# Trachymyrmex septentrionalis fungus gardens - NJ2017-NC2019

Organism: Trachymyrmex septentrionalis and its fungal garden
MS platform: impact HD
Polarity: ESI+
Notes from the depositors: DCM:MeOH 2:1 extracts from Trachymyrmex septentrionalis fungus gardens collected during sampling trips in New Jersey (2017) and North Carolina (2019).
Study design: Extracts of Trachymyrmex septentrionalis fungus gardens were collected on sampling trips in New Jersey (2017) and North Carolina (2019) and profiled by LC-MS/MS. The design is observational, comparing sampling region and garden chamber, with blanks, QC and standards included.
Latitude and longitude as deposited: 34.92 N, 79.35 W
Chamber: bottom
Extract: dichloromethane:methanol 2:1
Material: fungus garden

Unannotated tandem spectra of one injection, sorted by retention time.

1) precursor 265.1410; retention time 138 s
MZ           Relative
72.049       29.0
105.006      13.8
107.023      9.2
107.057      7.1
119.061      5.1
120.055      100.0
125.070      4.4
129.043      5.8
131.061      4.7
145.079      4.8
147.042      5.1
165.068      5.7
166.065      16.1
263.069      6.2

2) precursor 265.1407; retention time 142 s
MZ           Relative
72.048       23.0
73.050       7.0
81.003       7.2
84.997       8.3
93.040       9.7
96.998       7.1
103.025      10.5
105.006      26.1
116.045      10.6
120.055      100.0
131.026      7.8
135.056      9.3
166.067      11.5
263.115      14.2

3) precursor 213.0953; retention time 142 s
MZ           Relative
79.022       22.6
91.025       85.8
93.041       21.4
105.042      85.6
107.058      85.7
119.059      100.0
121.074      71.5
131.060      60.7
135.058      19.1
147.057      41.1
149.073      58.3
165.069      20.2
177.072      25.6
213.097      18.4

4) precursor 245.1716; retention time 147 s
MZ           Relative
69.036       5.8
86.066       100.0
87.069       5.0
91.025       5.3
105.042      5.9
109.037      5.6
119.059      5.9
137.035      4.2
162.033      11.7
225.980      11.6

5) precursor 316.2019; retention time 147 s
MZ           Relative
81.038       8.4
84.050       8.5
86.066       5.5
95.056       5.5
102.063      100.0
103.068      4.3
107.057      4.3
115.012      8.9
123.091      31.5
128.083      9.3
148.998      5.7
316.202      22.4

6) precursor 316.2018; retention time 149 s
MZ           Relative
79.022       4.3
81.039       10.2
84.051       7.3
95.057       6.5
102.063      100.0
103.065      7.6
115.012      14.6
123.091      41.2
127.027      4.4
128.081      12.0
151.053      7.2
157.077      4.1
314.156      5.5
316.200      19.3

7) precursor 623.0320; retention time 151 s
MZ           Relative
289.931      6.3
331.945      10.5
351.951      7.9
393.963      19.9
413.970      12.4
415.967      12.3
455.983      20.0
457.978      5.9
475.991      20.8
477.985      33.5
540.004      91.4
541.007      8.4
558.015      30.1
623.031      100.0

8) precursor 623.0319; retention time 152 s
MZ           Relative
289.931      5.9
331.944      10.6
351.951      7.7
393.964      17.7
413.971      11.5
415.967      14.1
455.983      16.7
457.976      6.0
475.989      18.7
477.986      36.1
540.005      94.6
541.007      10.4
558.016      29.2
623.032      100.0

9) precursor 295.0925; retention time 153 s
MZ           Relative
84.999       6.1
95.019       10.1
95.056       8.9
105.006      100.0
111.020      6.2
135.057      8.7
146.037      10.7
147.039      6.1
150.054      7.2
162.081      7.3
215.101      6.7
234.099      14.4
243.099      7.0
293.158      8.5

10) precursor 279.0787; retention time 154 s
MZ           Relative
92.020       24.8
95.031       5.0
108.017      65.4
109.021      4.2
122.046      9.7
123.054      4.4
124.061      100.0
125.064      7.1
155.989      50.0
186.014      29.8
204.026      61.8
205.028      4.6
213.097      21.0
279.078      14.1

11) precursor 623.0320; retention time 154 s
MZ           Relative
289.930      6.0
331.945      11.0
351.951      5.9
393.963      19.0
413.971      14.2
415.967      12.3
455.983      16.0
457.980      6.8
475.989      19.3
477.984      33.9
540.004      92.6
541.008      10.5
558.015      30.2
623.032      100.0

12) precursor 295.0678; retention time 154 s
MZ           Relative
105.006      100.0
109.038      6.7
111.018      6.9
119.061      6.4
120.055      21.4
133.078      7.2
145.079      6.8
146.038      14.1
147.041      6.4
150.055      16.0
243.098      6.9
293.087      9.5
293.159      9.3
295.065      10.0
